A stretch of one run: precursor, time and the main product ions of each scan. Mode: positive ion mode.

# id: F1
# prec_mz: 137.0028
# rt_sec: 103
# m/e	norm. int.
77.987	12
86.004	24
86.993	56
94.964	5
95.010	100
95.855	5
95.999	48
96.999	5
99.006	5
104.013	34
116.006	11
125.011	10

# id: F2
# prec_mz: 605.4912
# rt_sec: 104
# m/e	norm. int.
95.009	6
137.928	12
150.951	9
152.948	47
153.942	7
155.934	17
170.957	100
171.957	7
188.968	12
247.935	7
433.937	6
536.489	7
545.491	68
545.989	20
565.965	8
566.476	8
575.431	6
575.492	17

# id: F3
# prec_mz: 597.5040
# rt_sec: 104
# m/e	norm. int.
152.945	9
154.983	26
170.961	9
208.815	20
246.908	9
247.937	18
250.912	8
451.491	19
472.491	8
498.493	11
507.505	28
519.487	19
528.498	100
529.011	37
529.503	11
537.506	31
545.497	13
565.978	11

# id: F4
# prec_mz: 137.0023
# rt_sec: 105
# m/e	norm. int.
76.965	4
76.997	16
77.987	15
86.002	28
86.992	89
87.996	6
95.010	90
95.998	100
97.004	6
99.005	5
100.004	5
102.954	6
103.987	4
104.015	41
116.006	7
120.964	4
125.011	13

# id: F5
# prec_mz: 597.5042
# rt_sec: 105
# m/e	norm. int.
150.974	5
154.984	11
170.959	14
172.995	8
247.935	10
442.484	10
451.501	7
451.958	9
453.964	9
472.486	5
480.485	6
519.491	26
519.989	9
528.430	5
528.497	100
528.998	24
529.510	14
538.010	5

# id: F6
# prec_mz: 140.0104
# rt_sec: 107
# m/e	norm. int.
70.978	8
78.960	9
78.999	12
88.987	14
90.983	16
92.986	6
97.008	100
99.002	46
101.004	7
101.994	8
106.973	8
110.014	6
110.991	19
115.018	9
119.016	6
124.965	44
125.006	7
125.970	6

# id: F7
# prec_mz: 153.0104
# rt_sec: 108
# m/e	norm. int.
78.995	24
79.028	8
90.980	10
97.008	100
101.014	14
104.995	9
108.989	6
109.011	19
115.017	5
118.016	13
122.968	8
123.010	23
123.975	8
134.087	5
139.002	6
140.980	13
141.017	5
141.988	8

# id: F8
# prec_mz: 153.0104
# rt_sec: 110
# m/e	norm. int.
78.995	50
88.978	10
90.980	16
97.008	100
101.014	17
105.001	7
108.991	19
109.011	24
110.021	29
118.018	36
118.987	7
122.969	31
123.011	30
139.003	15
140.979	21
141.018	51
141.988	35
150.968	9

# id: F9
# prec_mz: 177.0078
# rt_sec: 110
# m/e	norm. int.
76.997	6
77.993	6
86.003	25
86.993	6
87.996	9
91.054	6
95.009	100
96.006	26
97.006	6
104.015	37
105.013	16
108.996	13
116.006	29
117.005	19
125.010	9
126.008	12
146.007	8
147.007	6

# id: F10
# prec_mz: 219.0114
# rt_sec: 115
# m/e	norm. int.
74.950	4
78.997	6
97.008	10
119.998	5
140.997	23
141.942	5
143.933	7
143.983	24
145.975	7
147.046	4
152.974	7
158.951	4
159.008	100
219.014	17

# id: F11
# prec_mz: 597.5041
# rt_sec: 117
# m/e	norm. int.
71.086	7
154.981	10
170.954	14
250.924	7
321.936	7
442.492	7
451.491	7
498.495	12
499.000	11
507.510	10
519.494	23
519.974	14
528.496	100
528.997	21
529.514	17
537.510	19
545.967	17
565.965	12

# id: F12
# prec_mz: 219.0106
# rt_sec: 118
# m/e	norm. int.
78.991	6
97.007	20
99.002	14
100.920	5
125.967	9
140.996	33
142.999	5
143.983	28
144.989	8
145.978	8
158.953	20
159.006	100
160.007	5
161.003	8
175.983	6
186.934	4
201.003	8
219.010	10

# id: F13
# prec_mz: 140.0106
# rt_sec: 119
# m/e	norm. int.
78.997	78
80.987	22
88.000	19
88.989	24
89.994	13
97.008	100
99.001	50
102.983	19
105.962	13
108.991	15
117.011	22
119.017	30
120.958	17
124.965	75
125.006	13
126.975	13
127.955	20
137.950	14

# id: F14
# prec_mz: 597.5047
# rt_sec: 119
# m/e	norm. int.
136.976	10
152.947	6
154.985	8
170.959	15
395.487	6
451.488	15
488.362	9
489.494	6
507.501	8
519.490	13
519.679	7
519.992	7
528.498	100
528.991	8
537.506	9
537.980	6
545.480	6
565.963	14

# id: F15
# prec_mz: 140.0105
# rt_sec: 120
# m/e	norm. int.
74.983	7
78.997	67
80.990	11
88.993	17
94.943	6
97.008	100
97.996	8
99.003	85
101.993	10
110.009	23
117.008	8
118.996	9
119.016	19
124.966	21
125.001	6
127.953	19
128.993	7
140.008	10

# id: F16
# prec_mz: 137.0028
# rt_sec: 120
# m/e	norm. int.
76.997	9
77.990	17
78.986	4
79.000	4
86.003	21
86.993	42
95.009	100
95.998	86
97.001	13
104.014	47
105.001	4
108.013	4
116.006	17
124.988	6
125.010	11

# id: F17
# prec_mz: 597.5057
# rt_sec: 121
# m/e	norm. int.
84.080	10
123.116	8
136.973	9
184.163	12
216.123	24
321.934	12
442.482	15
451.473	10
451.506	9
498.498	13
507.500	17
519.493	43
519.993	8
528.497	100
528.996	41
537.503	8
545.490	15
545.950	14

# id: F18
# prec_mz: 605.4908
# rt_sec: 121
# m/e	norm. int.
137.924	10
150.952	12
152.949	49
155.934	12
168.961	11
170.958	96
172.951	10
188.971	10
247.936	12
321.929	6
453.950	6
536.488	11
545.490	100
545.996	37
546.481	12
566.473	6
575.493	20
575.992	10

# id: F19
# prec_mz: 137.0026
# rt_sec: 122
# m/e	norm. int.
72.935	4
76.999	7
77.987	35
78.011	5
79.004	4
79.019	6
82.978	6
86.002	37
86.992	89
87.995	5
95.010	100
95.999	74
97.004	14
104.013	39
110.011	6
116.005	18

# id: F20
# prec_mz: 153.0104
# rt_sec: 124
# m/e	norm. int.
70.065	9
78.996	46
79.023	15
90.979	20
97.006	100
101.014	39
104.994	15
109.009	11
110.019	33
118.017	16
119.020	10
123.009	32
125.954	9
127.000	14
139.001	11
140.978	26
141.016	46
141.989	18

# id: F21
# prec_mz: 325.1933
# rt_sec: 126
# m/e	norm. int.
153.895	6
159.006	10
160.074	8
168.918	16
171.905	12
172.074	15
173.081	12
184.075	13
186.091	13
186.928	25
187.004	9
200.108	5
202.088	7
246.931	12
247.006	6
279.150	5
307.183	19
325.192	100

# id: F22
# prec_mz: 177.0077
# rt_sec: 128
# m/e	norm. int.
76.998	6
86.003	27
86.995	15
87.996	12
95.009	100
96.006	36
97.004	14
104.015	60
105.013	10
107.001	6
108.994	6
116.006	30
117.004	14
118.001	12
125.010	13
126.011	12
146.008	8
147.006	14

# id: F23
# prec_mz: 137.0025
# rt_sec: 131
# m/e	norm. int.
77.987	17
86.003	22
86.992	64
87.995	7
95.009	100
95.999	54
97.006	6
104.015	36
108.009	5
116.006	6
125.011	5

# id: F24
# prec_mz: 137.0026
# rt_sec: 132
# m/e	norm. int.
77.987	36
86.004	23
86.993	100
87.980	4
87.998	26
95.009	67
96.000	63
97.006	19
99.006	7
101.123	4
102.954	5
104.014	55
108.011	4
116.007	13
125.009	8

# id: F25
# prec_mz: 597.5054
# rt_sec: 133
# m/e	norm. int.
136.975	6
152.946	7
154.985	10
170.958	9
172.996	10
340.926	7
395.481	14
454.930	6
498.502	10
519.494	28
519.995	7
528.499	100
528.994	18
529.509	11
530.500	8
545.492	11
545.986	11
565.962	8

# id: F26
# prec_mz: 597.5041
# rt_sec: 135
# m/e	norm. int.
95.009	5
154.984	12
170.957	6
172.995	8
328.081	5
413.912	6
442.482	13
453.943	5
489.049	6
519.488	28
519.996	9
528.499	100
528.962	5
529.005	13
529.492	13
537.505	12
565.966	10
566.949	6

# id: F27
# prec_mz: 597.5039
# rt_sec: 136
# m/e	norm. int.
125.994	6
154.988	30
170.956	7
172.994	7
247.928	9
395.484	13
451.489	7
489.503	5
498.477	8
519.496	36
528.497	100
528.989	17
529.494	7
537.504	9
538.517	9
545.593	5
545.950	9
565.976	11

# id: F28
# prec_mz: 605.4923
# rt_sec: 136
# m/e	norm. int.
123.995	11
137.923	12
152.947	57
154.952	9
155.935	20
168.962	9
170.958	82
171.962	8
173.945	12
188.964	11
247.933	8
528.525	7
536.478	6
545.491	100
545.991	28
546.494	7
575.490	14
575.989	8

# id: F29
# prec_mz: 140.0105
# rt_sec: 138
# m/e	norm. int.
70.978	5
78.994	28
80.019	7
80.993	8
92.989	8
93.978	5
97.008	100
98.984	10
99.003	37
107.002	6
109.987	7
110.008	8
117.013	6
118.996	8
120.988	5
124.967	16
125.001	15
125.029	5

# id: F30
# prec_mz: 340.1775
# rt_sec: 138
# m/e	norm. int.
79.022	13
105.069	14
105.940	27
124.970	14
148.117	11
150.925	13
166.019	13
168.955	14
169.062	18
170.105	23
174.108	13
178.096	13
181.014	14
191.078	15
195.109	12
201.968	13
261.963	13
340.176	100

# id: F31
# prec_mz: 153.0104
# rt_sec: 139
# m/e	norm. int.
74.933	8
78.972	11
78.996	58
79.021	22
90.947	8
97.006	100
101.013	33
102.973	9
104.996	24
108.990	18
118.014	27
122.968	10
123.009	62
139.000	8
140.976	38
141.016	53
141.988	21
143.012	8

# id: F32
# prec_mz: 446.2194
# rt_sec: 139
# m/e	norm. int.
105.071	7
130.065	7
131.073	5
132.082	100
147.045	4
150.092	6
175.111	5
178.087	32
217.122	6
428.180	4
428.208	5
446.217	11

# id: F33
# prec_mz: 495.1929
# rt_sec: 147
# m/e	norm. int.
103.053	10
131.050	100
177.010	10
182.034	9
190.053	12
191.045	7
199.058	5
219.023	9
237.028	25
262.072	39
271.077	11
279.039	10
375.159	8
447.182	5
456.187	53
456.688	30
457.192	34
457.697	13

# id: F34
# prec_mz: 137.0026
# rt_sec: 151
# m/e	norm. int.
76.997	5
77.987	59
78.014	5
80.013	7
86.004	44
86.992	77
87.996	8
95.009	100
95.999	62
97.001	13
104.014	34
107.000	5
116.005	15
120.967	7
125.011	12

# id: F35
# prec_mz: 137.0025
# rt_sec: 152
# m/e	norm. int.
76.998	5
77.988	38
86.002	12
86.993	78
87.925	4
87.998	14
95.009	100
95.999	67
97.001	20
102.953	5
103.991	5
104.014	45
108.015	9
116.007	18
120.962	7

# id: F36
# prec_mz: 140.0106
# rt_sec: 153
# m/e	norm. int.
76.960	13
78.997	19
79.024	18
97.008	64
99.002	100
101.998	22
106.955	16
108.999	12
109.963	12
117.006	22
119.015	20
123.997	17
124.969	50

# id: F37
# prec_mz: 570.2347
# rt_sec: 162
# m/e	norm. int.
128.061	18
143.087	23
145.102	17
159.075	18
163.023	36
171.083	32
173.059	17
173.096	20
199.076	93
213.093	36
217.086	31
231.103	28
259.095	47
277.109	55
291.112	17
292.113	34
294.135	100
295.132	26

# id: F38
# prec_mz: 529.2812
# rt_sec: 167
# m/e	norm. int.
105.071	32
133.103	32
157.101	28
159.117	53
173.132	28
175.110	36
201.128	68
203.109	35
203.144	42
219.134	30
229.123	100
231.136	28
245.116	44
247.135	85
249.151	52
265.145	40
267.157	30
412.202	28

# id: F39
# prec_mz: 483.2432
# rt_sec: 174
# m/e	norm. int.
79.020	100
91.056	12
93.073	9
125.062	24
145.100	21
153.055	29
155.068	14
169.103	18
171.115	10
187.148	11
195.117	17
211.151	18
323.203	52
341.214	64
342.216	12
351.195	33
359.222	38
369.208	65

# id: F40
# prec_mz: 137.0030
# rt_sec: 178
# m/e	norm. int.
77.001	7
77.990	17
80.013	5
86.004	22
86.992	66
95.009	100
95.997	33
96.999	8
99.004	6
102.956	7
104.014	44
116.006	10
116.999	4
118.952	5
125.013	11

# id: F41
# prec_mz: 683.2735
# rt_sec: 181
# m/e	norm. int.
79.021	100
245.112	15
371.134	16
375.156	26
389.155	24
403.156	23
407.144	20
421.169	24
439.173	25
449.162	18
453.190	28
467.171	15
471.203	24
481.186	29
485.188	24
499.201	40
517.208	68
518.206	15

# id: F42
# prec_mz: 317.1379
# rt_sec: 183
# m/e	norm. int.
82.924	4
84.959	22
102.973	3
135.110	3
142.074	3
162.135	4
162.971	6
179.076	3
180.983	10
185.006	3
194.962	2
199.000	10
215.026	3
239.061	3
260.088	3
275.116	5
288.982	2
317.137	100

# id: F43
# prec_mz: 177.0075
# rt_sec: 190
# m/e	norm. int.
76.997	8
77.988	5
86.003	27
86.995	16
87.995	6
95.009	100
96.007	30
104.014	42
105.013	14
106.012	5
108.995	4
116.007	28
117.004	14
118.000	10
125.011	11
126.010	11
146.009	6
147.007	9

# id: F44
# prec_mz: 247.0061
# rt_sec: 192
# m/e	norm. int.
78.997	11
90.903	35
125.001	16
125.971	7
140.996	15
143.012	32
143.984	21
153.894	49
155.889	7
159.006	100
168.917	43
168.992	32
171.905	93
173.903	7
186.929	90
187.002	53
189.917	13
204.939	16

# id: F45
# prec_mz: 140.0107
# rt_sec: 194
# m/e	norm. int.
78.995	68
80.993	40
91.969	12
97.009	100
99.003	97
101.997	23
106.993	16
110.010	27
119.014	55
120.981	18
122.986	15
124.966	69
134.966	17
137.940	15

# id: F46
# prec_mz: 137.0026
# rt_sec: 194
# m/e	norm. int.
76.997	6
77.986	23
86.005	24
86.992	58
87.927	8
87.999	12
95.009	100
95.999	80
104.014	37
105.015	7
110.975	4
116.005	22

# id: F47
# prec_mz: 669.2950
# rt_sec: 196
# m/e	norm. int.
95.049	30
149.095	13
177.091	13
201.091	13
231.102	14
241.083	16
259.097	16
375.157	15
407.187	36
421.204	20
425.193	17
439.212	30
449.198	47
467.209	100
468.220	19
485.214	56
486.223	14
573.271	13

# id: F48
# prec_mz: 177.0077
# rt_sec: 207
# m/e	norm. int.
76.997	13
77.987	8
86.004	20
86.993	16
87.997	5
95.009	100
96.004	35
97.004	5
104.015	57
105.014	12
108.996	7
116.006	28
117.003	17
118.000	9
125.012	10
126.009	9
146.008	7
147.006	8

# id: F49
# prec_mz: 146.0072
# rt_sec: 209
# m/e	norm. int.
70.958	17
76.999	24
79.014	29
86.001	35
86.993	81
90.948	21
95.009	68
95.999	100
96.053	16
104.012	78
108.957	31
116.004	21
116.911	22
122.035	17
124.986	16
125.011	23
125.922	21
134.939	20

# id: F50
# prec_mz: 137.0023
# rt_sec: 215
# m/e	norm. int.
69.976	5
76.997	8
77.983	12
86.003	29
86.918	4
86.993	64
87.927	6
87.999	4
95.010	100
95.998	35
96.981	4
97.000	8
104.014	26
105.003	6
109.985	4
116.005	10
116.996	8
125.010	11

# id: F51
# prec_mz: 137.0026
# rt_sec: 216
# m/e	norm. int.
76.996	5
77.988	11
78.990	6
85.968	7
86.003	21
86.992	87
87.998	10
90.951	4
94.970	5
95.009	100
95.999	77
97.001	7
99.007	9
104.013	32
105.014	4
116.009	12
125.012	10

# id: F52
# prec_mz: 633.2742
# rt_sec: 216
# m/e	norm. int.
95.049	12
161.100	8
237.131	10
237.167	9
241.088	8
261.128	8
279.140	9
301.158	9
325.150	13
361.179	23
379.189	8
389.174	18
431.185	8
449.203	31
467.208	36
468.212	9
555.263	100
556.266	50

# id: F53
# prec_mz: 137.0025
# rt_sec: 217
# m/e	norm. int.
76.998	6
77.988	25
78.012	8
86.003	30
86.992	53
87.930	6
87.998	9
88.998	7
95.009	100
95.998	77
97.002	14
98.031	5
99.008	6
102.954	8
104.015	30
116.005	12
125.011	7

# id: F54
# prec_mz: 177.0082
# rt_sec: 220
# m/e	norm. int.
76.997	8
77.989	5
86.003	20
86.994	17
87.993	7
88.995	5
91.052	5
95.009	100
96.006	21
97.002	9
104.015	56
105.011	7
108.994	9
116.006	18
117.004	16
117.999	8
125.012	6
126.009	11

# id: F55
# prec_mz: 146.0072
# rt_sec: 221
# m/e	norm. int.
72.935	12
86.899	14
86.991	42
87.995	18
90.945	16
95.010	100
95.998	45
96.115	16
104.016	55
109.989	18
116.906	15
116.971	22
119.004	25
123.948	24
127.970	15
134.925	27
135.919	14
136.908	16

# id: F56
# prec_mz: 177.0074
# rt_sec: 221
# m/e	norm. int.
76.999	11
79.025	5
86.003	31
87.000	13
87.999	5
95.009	100
96.006	30
97.005	8
104.014	33
105.013	12
107.999	7
108.996	8
116.005	15
117.005	22
117.999	7
125.011	10
126.009	5
147.008	6

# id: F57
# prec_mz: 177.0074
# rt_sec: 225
# m/e	norm. int.
76.998	8
77.988	6
86.003	35
86.991	7
87.009	5
87.996	10
95.009	100
96.005	20
97.004	12
104.015	62
105.011	15
108.994	6
116.006	26
117.004	15
118.001	10
125.012	15
126.009	7
147.003	4

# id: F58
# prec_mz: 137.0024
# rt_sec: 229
# m/e	norm. int.
76.996	5
77.987	23
86.005	40
86.991	49
87.999	11
89.925	5
90.986	5
95.009	100
95.055	4
95.128	4
96.000	79
96.046	4
99.004	5
102.954	5
104.014	50
125.012	8

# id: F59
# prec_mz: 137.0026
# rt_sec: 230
# m/e	norm. int.
76.998	4
77.963	6
77.988	19
86.005	26
86.043	6
86.992	97
87.929	5
95.009	100
95.999	70
97.007	6
104.013	42
116.008	24
125.014	7

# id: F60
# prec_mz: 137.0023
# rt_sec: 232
# m/e	norm. int.
77.000	9
77.989	18
86.005	33
86.993	100
87.094	5
94.985	8
95.010	93
96.000	55
99.004	7
100.978	5
104.014	45
108.012	7
116.005	13
125.005	5
126.000	4

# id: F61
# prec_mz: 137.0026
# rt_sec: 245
# m/e	norm. int.
74.938	19
77.987	79
86.003	92
86.994	100
87.924	20
94.950	29
95.010	53
95.999	59
96.115	7
102.951	22
104.013	38
116.007	30
118.949	11
125.013	24

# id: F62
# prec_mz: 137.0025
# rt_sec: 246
# m/e	norm. int.
70.979	6
77.975	8
78.985	7
79.019	7
85.903	5
86.002	51
86.992	45
87.994	7
94.956	6
95.010	100
95.997	68
96.897	6
100.936	5
104.015	38
116.995	7
120.005	7
120.964	9
125.008	5

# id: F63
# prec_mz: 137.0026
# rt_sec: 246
# m/e	norm. int.
76.998	5
77.987	5
79.017	4
86.004	30
86.993	36
87.990	6
95.009	100
96.000	44
97.001	4
99.003	7
104.014	47
113.018	7

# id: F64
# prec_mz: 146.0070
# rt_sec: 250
# m/e	norm. int.
86.004	38
86.993	64
95.009	29
96.000	100
104.014	32
104.053	7
105.990	15
116.003	19
122.963	20
123.966	13
136.917	10

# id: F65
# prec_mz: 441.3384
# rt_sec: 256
# m/e	norm. int.
81.069	3
105.069	3
107.086	6
109.100	4
119.085	5
123.117	14
133.103	3
161.098	4
163.146	3
175.148	4
177.164	2
187.113	4
187.150	2
189.163	3
217.161	3
271.206	2
301.219	2
441.338	100

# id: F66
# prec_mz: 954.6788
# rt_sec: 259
# m/e	norm. int.
109.101	5
163.151	4
179.144	5
193.159	4
241.197	7
267.211	5
405.317	26
406.321	9
407.332	11
451.323	100
452.327	28
453.327	5
469.333	25
470.334	9
486.358	8

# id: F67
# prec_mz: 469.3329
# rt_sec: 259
# m/e	norm. int.
81.069	18
95.082	18
102.090	56
107.086	19
119.086	20
123.119	23
133.100	19
159.119	27
175.148	27
183.115	22
201.165	28
311.298	85
312.298	44
328.323	19
368.352	100
369.357	40
405.315	41
451.322	85

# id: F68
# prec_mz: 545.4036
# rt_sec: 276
# m/e	norm. int.
106.036	1
113.095	1
159.114	1
163.113	1
169.011	1
170.958	1
191.178	1
215.029	1
278.131	1
319.807	1
322.281	1
349.187	2
467.857	1
510.467	1
528.484	3
528.701	1
529.501	1
545.405	100

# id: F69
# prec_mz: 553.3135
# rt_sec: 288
# m/e	norm. int.
79.021	5
147.116	7
225.041	8
245.119	5
251.047	89
252.052	11
307.109	51
308.114	8
363.174	100
364.177	17
419.236	58
420.242	12
475.301	38
476.302	10

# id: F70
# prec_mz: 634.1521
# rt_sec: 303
# m/e	norm. int.
121.065	1
135.079	2
140.072	1
226.896	1
227.024	1
236.986	1
284.307	1
287.004	2
288.011	1
300.066	1
304.067	1
360.118	1
374.120	1
450.113	1
471.355	1
521.174	1
554.293	1
634.153	100

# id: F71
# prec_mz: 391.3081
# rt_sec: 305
# m/e	norm. int.
79.021	12
83.088	2
95.014	4
101.043	3
103.060	2
107.053	1
115.052	1
117.072	3
145.069	2
154.101	2
215.068	1
225.044	2
232.009	2
258.925	1
327.051	2
331.870	2
344.862	1
391.308	100

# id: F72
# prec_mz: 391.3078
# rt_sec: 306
# m/e	norm. int.
75.027	1
79.021	10
81.062	1
85.101	1
97.032	1
97.047	1
97.099	1
103.058	1
107.053	1
113.077	2
117.078	2
147.083	1
157.002	1
173.102	1
324.146	1
350.854	1
389.454	1
391.309	100

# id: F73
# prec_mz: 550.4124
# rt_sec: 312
# m/e	norm. int.
254.287	100
255.287	15
270.282	77
271.285	21
294.283	10
305.127	7
361.194	10
362.200	5
473.320	9
550.412	99

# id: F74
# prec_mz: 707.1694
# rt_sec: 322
# m/e	norm. int.
74.047	1
167.052	1
184.882	1
224.076	1
226.040	1
227.035	1
281.055	1
299.068	1
301.061	2
361.019	1
371.159	2
384.305	1
432.098	1
447.131	1
616.389	1
668.802	1
704.745	1
707.176	100

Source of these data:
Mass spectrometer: Maxis II HD Bruker q-TOF
Preparation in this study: Pooled natural product standards from 96-well plates; single LC method for both polarities; Maxis II HD Bruker q-TOF, positive ESI, data-dependent MS/MS.
Run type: standard
Title: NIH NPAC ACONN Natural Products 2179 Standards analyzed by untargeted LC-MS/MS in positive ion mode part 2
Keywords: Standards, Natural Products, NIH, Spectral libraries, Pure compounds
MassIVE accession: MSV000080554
